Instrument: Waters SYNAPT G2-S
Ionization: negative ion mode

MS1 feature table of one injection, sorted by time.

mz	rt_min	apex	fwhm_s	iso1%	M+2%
423.008	3.65	8.2e2	9	18	-
678.992	3.65	7.4e2	10	-	-
497.014	3.65	7.1e2	7	-	-
672.974	3.65	7.1e2	7	-	-
130.066	3.65	6.9e2	5	-	-
355.022	3.65	6.8e2	5	-	-
519.121	3.65	6.8e2	3	-	-
263.038	3.65	6.4e2	4	-	-
445.120	3.65	6.3e2	7	-	-
258.040	3.65	6.1e2	8	-	-
469.013	3.65	6.1e2	11	-	-
384.154	3.65	6.0e2	5	-	-
604.987	3.65	5.2e2	12	-	-
473.121	3.65	4.7e2	7	-	-
587.110	3.65	4.6e2	6	-	-
837.077	3.65	4.4e2	4	-	-
303.007	3.65	4.4e2	6	-	-
254.924	3.70	4.1e2	6	-	-
187.109	3.71	2.0e3	10	12	-
158.082	3.71	1.7e3	17	-	-
255.096	3.71	8.5e2	9	-	-
582.877	3.71	5.6e2	8	-	-
239.903	3.71	4.9e2	39	-	-
306.918	3.73	6.4e2	11	-	-
335.133	3.73	5.1e2	5	-	-
534.840	3.75	5.1e2	27	-	-
356.080	3.75	5.0e2	6	-	-
237.979	3.76	1.7e3	5	-	-
441.941	3.76	4.7e2	7	-	-
148.900	3.76	4.2e2	27	-	-
169.992	3.78	1.1e3	5	-	-
126.002	3.78	1.0e3	5	-	-
373.953	3.78	7.3e2	5	-	-
304.061	3.80	3.3e3	4	12	-
326.042	3.80	2.9e3	4	14	-
348.024	3.80	1.1e3	4	-	-
154.948	3.80	6.2e2	6	-	-
309.094	3.80	5.8e2	3	-	-
416.011	3.80	5.5e2	3	-	-
254.918	3.82	5.2e2	29	-	-
128.035	3.82	4.5e2	17	-	-
456.899	3.83	4.4e2	16	-	-
289.885	3.85	6.4e2	35	30	-
281.111	3.88	1.6e3	6	-	-
307.092	3.88	9.5e2	5	-	-
349.098	3.88	6.2e2	7	-	-
259.130	3.88	5.4e2	11	-	-
212.002	3.90	1.5e3	9	-	-
475.189	3.90	6.0e2	4	-	-
573.186	3.90	5.9e2	6	-	-
515.056	3.91	4.2e3	5	18	25
537.039	3.91	2.3e3	5	-	-
252.087	3.91	1.4e3	4	-	-
559.019	3.91	1.4e3	5	-	-
407.201	3.91	1.4e3	6	-	-
505.198	3.91	8.3e2	5	-	-
627.004	3.91	6.6e2	4	-	-
437.213	3.91	6.3e2	6	-	-
385.220	3.91	5.2e2	5	-	-
220.065	3.93	1.9e3	4	12	-
588.895	3.96	8.8e2	12	-	-
196.061	3.96	6.1e2	7	-	-
656.881	3.96	5.8e2	7	-	-
232.923	3.96	4.2e2	15	-	-
617.133	3.98	1.3e3	5	-	-
313.085	4.00	5.1e2	4	-	-
158.082	4.02	2.8e3	7	11	-
340.002	4.02	2.5e3	6	12	-
407.989	4.02	1.9e3	6	-	-
265.998	4.02	1.6e3	6	-	-
226.070	4.02	1.6e3	6	-	-
123.033	4.02	1.5e3	5	-	-
333.984	4.02	1.5e3	5	-	-
475.976	4.02	1.2e3	7	-	-
401.971	4.02	1.2e3	7	-	-
437.085	4.02	1.0e3	5	-	-
690.186	4.02	1.0e3	3	-	-
543.963	4.02	9.3e2	4	-	-
469.960	4.02	8.0e2	4	-	-
514.895	4.02	7.3e2	10	-	-
288.041	4.02	5.0e2	11	-	-
362.043	4.02	4.9e2	11	-	-
455.095	4.02	4.6e2	7	-	-
385.099	4.02	4.3e2	8	-	-
206.043	4.03	8.9e2	6	-	-
221.093	4.08	1.3e3	8	-	-
295.127	4.10	1.2e3	17	-	-
289.080	4.10	4.4e2	8	-	-
308.098	4.11	6.1e2	9	-	-
213.963	4.11	4.9e2	12	-	-
260.149	4.11	4.6e2	6	-	-
366.928	4.13	5.2e2	10	-	-
368.169	4.15	9.9e2	5	-	-
408.089	4.18	2.4e3	6	-	-
430.071	4.18	1.4e3	5	-	-
433.113	4.18	1.3e3	8	16	-
188.093	4.20	3.7e3	5	-	-
326.042	4.20	1.6e3	5	-	-
304.060	4.20	1.4e3	7	-	-
255.233	4.20	8.9e2	27	-	-
119.995	4.20	5.1e2	3	-	-
178.051	4.22	4.0e3	6	10	-
227.140	4.22	2.3e3	18	-	-
246.039	4.22	1.4e3	6	-	-
134.061	4.22	7.5e2	6	-	-
134.048	4.24	4.6e3	6	-	-
296.082	4.24	2.7e3	5	-	-
151.040	4.24	1.8e3	6	-	-
342.087	4.24	1.5e3	5	-	-
369.032	4.24	8.6e2	5	-	-
389.191	4.24	8.3e2	16	-	-
234.993	4.24	4.3e2	8	-	-
580.944	4.24	4.1e2	6	-	-
219.027	4.26	3.1e3	6	-	-
308.996	4.26	2.1e3	6	13	-
241.010	4.26	1.9e3	6	-	-
173.022	4.26	1.1e3	7	-	-
444.970	4.26	1.1e3	7	-	-
376.983	4.26	1.0e3	8	-	-
280.998	4.26	9.4e2	5	-	-
512.958	4.26	9.0e2	5	-	-
438.954	4.26	7.4e2	6	-	-
302.981	4.26	6.2e2	4	-	-
370.965	4.26	6.1e2	7	-	-
107.050	4.26	6.0e2	4	-	-
422.988	4.26	5.6e2	5	-	-
506.941	4.26	4.9e2	6	-	-
254.915	4.26	4.1e2	19	-	-
335.135	4.28	6.1e2	9	-	-
293.077	4.30	2.3e3	6	15	-
766.372	4.30	8.4e2	4	-	-
447.222	4.31	1.2e3	5	-	-
434.915	4.33	4.1e2	54	-	-
518.869	4.35	1.0e3	11	-	-
150.916	4.35	6.0e2	115	-	-
356.080	4.36	1.6e3	10	32	-
356.580	4.38	4.1e2	13	-	-
713.167	4.38	4.0e2	11	-	-
633.203	4.40	5.0e2	6	-	-
368.974	4.40	4.2e2	11	-	-
317.023	4.43	6.5e2	8	-	-
306.918	4.43	5.8e2	43	-	-
243.018	4.43	5.1e2	6	-	-
181.048	4.44	3.9e3	6	6	-
249.035	4.44	1.5e3	6	-	-
159.066	4.44	1.5e3	9	-	-
213.038	4.44	1.1e3	7	-	-
582.879	4.44	6.8e2	49	-	-
385.010	4.44	6.2e2	5	-	-
366.931	4.44	5.5e2	10	-	-
275.008	4.44	5.1e2	7	-	-
211.018	4.46	3.1e3	10	15	-
416.999	4.46	4.3e2	6	-	-
175.960	4.50	4.7e2	29	-	-
213.964	4.51	4.0e3	10	11	9
178.051	4.51	5.6e2	13	-	-
240.911	4.53	5.0e2	31	-	-
168.990	4.55	1.4e3	27	-	-
353.033	4.55	5.8e2	9	-	-
524.885	4.55	5.2e2	83	-	-
158.082	4.55	4.1e2	6	-	-
366.080	4.56	5.3e2	12	-	-
254.918	4.56	4.4e2	30	-	-
401.154	4.58	5.6e2	9	-	-
382.895	4.61	7.5e2	91	-	-
232.924	4.61	4.8e2	64	-	-
258.097	4.63	7.4e2	8	-	-
239.903	4.63	5.1e2	37	-	-
121.030	4.64	1.4e3	7	-	-
283.263	4.64	6.1e2	9	-	-
387.126	4.64	5.0e2	7	-	-
319.139	4.66	1.7e3	5	-	-
244.888	4.66	4.1e2	15	-	-
513.068	4.68	6.6e2	4	-	-
394.162	4.70	1.9e3	5	-	-
434.916	4.71	4.0e2	12	-	-
588.896	4.73	1.0e3	49	-	-
427.171	4.73	9.4e2	5	-	-
586.856	4.73	8.5e2	84	-	-
363.118	4.73	4.6e2	3	-	-
272.879	4.73	4.1e2	6	-	-
131.071	4.75	5.6e2	6	-	-
229.157	4.75	4.8e2	6	-	-
255.088	4.76	2.2e3	5	-	-
375.130	4.76	2.0e3	6	41	-
453.926	4.76	4.4e2	5	-	-
158.083	4.79	8.4e2	10	-	-
260.054	4.79	7.9e2	6	-	-
192.067	4.79	7.6e2	11	-	-
656.882	4.79	5.4e2	24	-	-
515.052	4.79	5.2e2	5	-	-
403.076	4.81	9.2e2	5	-	-
325.127	4.81	5.9e2	6	-	-
592.871	4.83	5.1e2	28	-	-
654.843	4.83	5.0e2	44	-	-
466.889	4.83	4.1e2	25	-	-
337.038	4.84	7.4e2	5	-	-
360.913	4.84	7.4e2	120	-	-
310.091	4.84	6.4e2	8	-	-
285.171	4.86	1.2e3	5	-	-
495.209	4.86	6.4e2	4	-	-
353.156	4.86	6.0e2	3	-	-
317.123	4.86	4.1e2	15	-	-
212.093	4.88	1.2e3	9	-	-
242.103	4.88	1.1e3	9	-	-
224.938	4.90	9.4e2	155	-	-
151.026	4.90	5.9e2	6	-	-
377.192	4.90	4.5e2	5	-	-
514.891	4.91	1.0e3	107	-	-
160.041	4.93	1.4e3	4	-	-
172.098	4.93	9.7e2	9	-	-
240.085	4.93	6.3e2	8	-	-
130.088	4.93	5.9e2	8	-	-
398.900	4.95	4.5e2	63	-	-
512.853	4.95	4.4e2	49	-	-
348.087	4.98	1.6e3	6	19	-
483.096	4.98	9.3e2	7	-	-
436.172	4.98	5.7e2	5	-	-
376.180	4.98	4.7e2	6	-	-
370.069	4.99	5.9e2	6	-	-
466.130	4.99	4.2e2	7	-	-
384.934	5.01	2.5e3	166	-	-
330.914	5.01	4.9e2	9	-	-
566.067	5.01	4.0e2	12	-	-
145.066	5.03	6.7e2	4	-	-
257.042	5.03	4.2e2	6	-	-
168.989	5.04	1.8e3	39	-	-
261.124	5.04	1.3e3	8	17	-
298.942	5.04	8.0e2	49	-	-
323.014	5.04	4.3e2	6	-	-
476.074	5.06	1.5e3	5	17	-
329.112	5.08	5.7e2	10	-	-
345.108	5.10	6.2e2	3	-	-
180.067	5.11	4.8e2	10	-	-
323.124	5.13	5.1e2	8	-	-
172.098	5.16	2.6e3	7	-	-
130.088	5.16	1.2e3	7	-	-
192.067	5.16	1.1e3	5	-	-
240.086	5.16	1.0e3	7	-	-
765.382	5.16	8.1e2	5	-	-
743.403	5.18	2.9e3	5	48	15
293.063	5.18	9.0e2	7	-	-
172.958	5.18	5.0e2	32	-	-
207.012	5.19	3.8e3	8	9	-
472.178	5.19	1.8e3	4	19	-
292.925	5.19	7.2e2	100	-	-
182.082	5.19	4.5e2	5	-	-
540.165	5.19	4.2e2	8	-	-
215.093	5.21	4.3e2	4	-	-
186.113	5.21	4.2e2	6	-	-
237.074	5.23	4.7e2	7	-	-
450.881	5.24	1.2e3	102	10	-
446.904	5.24	1.2e3	154	-	-
164.927	5.24	6.2e2	12	-	-
239.903	5.24	5.0e2	19	-	-
238.931	5.26	7.0e2	64	-	-
102.957	5.26	6.7e2	105	-	-
588.895	5.28	1.2e3	60	-	-
314.908	5.28	5.1e2	18	-	-
520.909	5.30	1.7e3	120	-	-
456.899	5.30	5.9e2	19	-	-
284.079	5.31	1.7e3	7	-	-
208.061	5.34	5.7e2	11	-	-
229.144	5.34	4.7e2	5	-	-
211.018	5.36	4.0e3	6	10	-
180.973	5.36	3.0e3	166	-	-
131.061	5.36	1.0e3	5	-	-
172.098	5.38	1.7e3	8	-	-
240.086	5.38	1.0e3	8	-	-
381.213	5.38	5.9e2	6	-	-
184.098	5.39	1.5e3	9	-	-
252.085	5.39	4.9e2	11	-	-
434.915	5.39	4.7e2	35	-	-
165.055	5.39	4.5e2	7	-	-
530.277	5.41	1.4e3	5	-	-
157.087	5.41	6.3e2	7	-	-
330.880	5.41	4.3e2	41	-	-
225.074	5.41	4.3e2	4	-	-
158.119	5.43	6.8e2	7	-	-
474.056	5.43	5.5e2	7	-	-
223.095	5.43	5.3e2	9	-	-
364.179	5.43	5.1e2	5	-	-
270.096	5.44	4.4e3	7	12	-
338.083	5.44	9.0e2	7	-	-
406.069	5.44	7.6e2	4	-	-
542.042	5.44	4.2e2	5	-	-
286.062	5.44	4.1e2	5	-	-
359.124	5.46	4.2e3	4	20	-
403.088	5.46	1.9e3	4	23	-
381.105	5.46	1.7e3	4	26	-
315.134	5.46	1.1e3	4	-	-
304.914	5.46	1.0e3	142	-	-
173.082	5.52	4.0e3	6	9	-
206.082	5.52	2.1e3	9	-	-
263.051	5.52	2.0e3	6	-	-
111.082	5.52	1.1e3	7	-	-
331.038	5.52	1.0e3	7	-	-
257.034	5.52	1.0e3	5	-	-
399.024	5.52	9.4e2	6	-	-
274.070	5.52	8.5e2	7	-	-
524.885	5.52	4.5e2	57	-	-
467.014	5.52	4.3e2	8	-	-
164.072	5.54	5.6e2	8	-	-
592.871	5.54	5.5e2	13	-	-
284.078	5.56	1.5e3	4	-	-
256.050	5.56	4.6e2	4	-	-
240.085	5.58	4.2e3	8	14	-
130.966	5.58	2.6e3	166	-	-
74.025	5.58	1.7e3	5	-	-
302.055	5.58	1.2e3	5	-	-
376.058	5.58	9.5e2	7	-	-
444.046	5.58	8.9e2	5	-	-
308.071	5.58	6.5e2	7	-	-
502.897	5.58	4.5e2	6	-	-
512.033	5.58	4.5e2	4	-	-
290.950	5.58	4.3e2	10	-	-
381.226	5.59	1.1e3	6	-	-
178.933	5.59	5.2e2	12	-	-
370.042	5.59	4.7e2	7	-	-
310.930	5.61	2.0e3	165	-	-
449.213	5.61	7.0e2	3	-	-
452.922	5.63	2.1e3	165	-	-
778.371	5.63	8.8e2	4	-	-
212.093	5.64	9.8e2	6	-	-
157.012	5.64	5.4e2	56	-	-
578.999	5.64	5.2e2	4	-	-
444.866	5.64	4.5e2	21	-	-
242.943	5.66	3.1e3	166	-	-
378.917	5.66	2.5e3	135	10	-
146.961	5.66	1.3e3	143	-	-
218.982	5.66	6.0e2	9	-	-
175.960	5.66	4.8e2	73	-	-
514.287	5.68	7.5e2	7	-	-
345.109	5.68	6.3e2	7	-	-
392.884	5.68	4.4e2	35	-	-
333.007	5.71	1.1e3	11	-	-
447.092	5.71	9.7e2	5	-	-
320.116	5.71	7.9e2	7	-	-
306.918	5.71	6.7e2	48	-	-
199.007	5.71	4.5e2	15	-	-
304.079	5.72	2.3e3	5	18	-
372.065	5.72	5.4e2	6	-	-
357.004	5.72	5.2e2	8	-	-
440.055	5.72	4.1e2	5	-	-
528.261	5.74	9.3e2	9	-	-
232.924	5.74	6.3e2	72	-	-
201.113	5.74	6.1e2	5	-	-
335.022	5.74	6.1e2	7	-	-
395.206	5.74	5.8e2	4	-	-
316.947	5.76	4.5e3	165	-	-
349.149	5.76	6.9e2	5	-	-
530.277	5.78	1.0e3	9	-	-
204.066	5.79	1.4e3	4	-	-
272.054	5.79	5.8e2	5	-	-
240.871	5.81	4.6e2	29	-	-
486.103	5.83	5.0e2	6	-	-
348.147	5.84	7.0e2	7	-	-
316.078	5.84	5.4e2	9	-	-
436.120	5.86	8.9e2	6	-	-
206.082	5.86	6.4e2	7	-	-
428.898	5.86	4.8e2	17	-	-
357.088	5.86	4.5e2	9	-	-
470.171	5.89	1.8e3	6	20	-
249.964	5.89	5.0e2	10	-	-
162.026	5.89	4.7e2	7	-	-
154.947	5.91	8.8e2	92	-	-
256.119	5.92	2.6e3	10	20	-
260.931	5.92	6.6e2	10	-	-
262.929	5.92	5.7e2	15	-	-
396.065	5.92	5.4e2	7	-	-
599.318	5.92	5.2e2	9	-	-
163.034	5.94	4.5e3	8	13	-
379.212	5.94	2.4e3	5	22	-
324.106	5.94	2.3e3	10	18	-
388.995	5.94	1.5e3	8	19	-
385.186	5.94	1.1e3	4	29	-
447.197	5.94	6.7e2	6	-	-
640.809	5.94	6.7e2	7	69	-
328.077	5.94	6.2e2	6	-	-
179.029	5.94	6.1e2	13	-	-
154.124	5.94	4.7e2	3	-	-
464.054	5.94	4.5e2	7	-	-
294.096	5.94	4.3e2	11	-	-
453.174	5.94	4.2e2	4	-	-
260.092	5.94	4.1e2	9	-	-
275.103	5.96	1.1e3	5	-	-
299.161	5.96	8.5e2	4	-	-
656.884	5.96	4.7e2	31	-	-
165.979	5.98	1.6e3	4	-	-
523.177	5.98	5.4e2	4	-	-
292.890	5.98	4.0e2	7	-	-
455.188	5.99	1.8e3	5	21	-
755.391	5.99	1.4e3	4	-	-
447.091	5.99	1.2e3	5	33	-
469.072	5.99	1.1e3	8	-	-
390.993	5.99	9.3e2	8	-	-
591.162	5.99	4.3e2	4	-	-
359.019	6.01	8.8e2	14	21	-
137.024	6.03	5.6e2	15	-	-
179.075	6.03	4.3e2	4	-	-
